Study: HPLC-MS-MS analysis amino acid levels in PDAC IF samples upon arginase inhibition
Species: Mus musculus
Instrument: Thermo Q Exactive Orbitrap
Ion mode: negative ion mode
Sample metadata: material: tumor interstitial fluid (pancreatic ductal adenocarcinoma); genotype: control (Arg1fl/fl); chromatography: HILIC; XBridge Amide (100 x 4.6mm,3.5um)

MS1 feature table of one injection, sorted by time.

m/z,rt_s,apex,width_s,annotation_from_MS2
61.018,720,1.8e6,37,
88.041,720,1.8e6,7,
153.113,723,3.0e6,27,
89.025,725,2.6e7,10,
145.098,725,1.1e7,27,
183.113,725,2.1e6,31,
88.041,725,1.9e6,7,
128.035,726,1.2e6,7,C5H6NO3-
61.988,730,2.1e6,18,
96.970,730,2.0e6,13,
88.041,730,1.8e6,6,
96.970,747,2.1e6,8,
61.988,751,1.8e6,6,
88.041,754,1.7e6,9,
61.988,756,2.1e6,14,
89.025,757,2.5e7,18,
60.017,761,2.3e6,6,
88.041,768,1.9e6,27,
96.970,773,1.9e6,12,
88.041,776,1.8e6,9,
60.017,777,2.2e6,8,
116.072,783,1.7e6,104,C5H10NO2-
89.025,788,2.6e7,8,
60.017,790,2.3e6,20,
96.970,790,2.1e6,19,
88.041,790,1.6e6,8,
89.025,791,2.5e7,6,
61.988,793,2.9e6,34,
88.041,793,1.4e6,8,
88.041,796,1.6e6,31,
61.988,797,2.9e6,8,
60.017,797,2.2e6,5,
96.970,797,2.0e6,29,
61.018,797,1.7e6,8,
89.025,802,2.5e7,8,
61.988,802,2.7e6,21,
61.018,802,1.7e6,6,
60.017,804,2.2e6,5,
89.025,819,2.9e7,6,
90.028,828,1.1e6,6,
88.041,830,1.2e6,8,
96.970,831,2.2e6,29,
89.025,833,3.1e7,11,
61.988,836,3.2e6,8,
61.018,839,1.8e6,38,
89.025,840,3.0e7,5,
60.017,842,2.3e6,12,
61.988,848,3.4e6,15,
89.025,863,3.1e7,14,
121.030,865,8.0e5,23,
96.970,871,2.0e6,6,
90.028,876,1.0e6,5,
60.017,877,2.2e6,6,
116.072,879,1.4e6,21,C5H10NO2-
89.025,885,3.1e7,21,
61.018,885,1.7e6,49,
60.017,886,2.1e6,8,
121.030,889,7.9e5,14,
89.025,895,3.0e7,8,
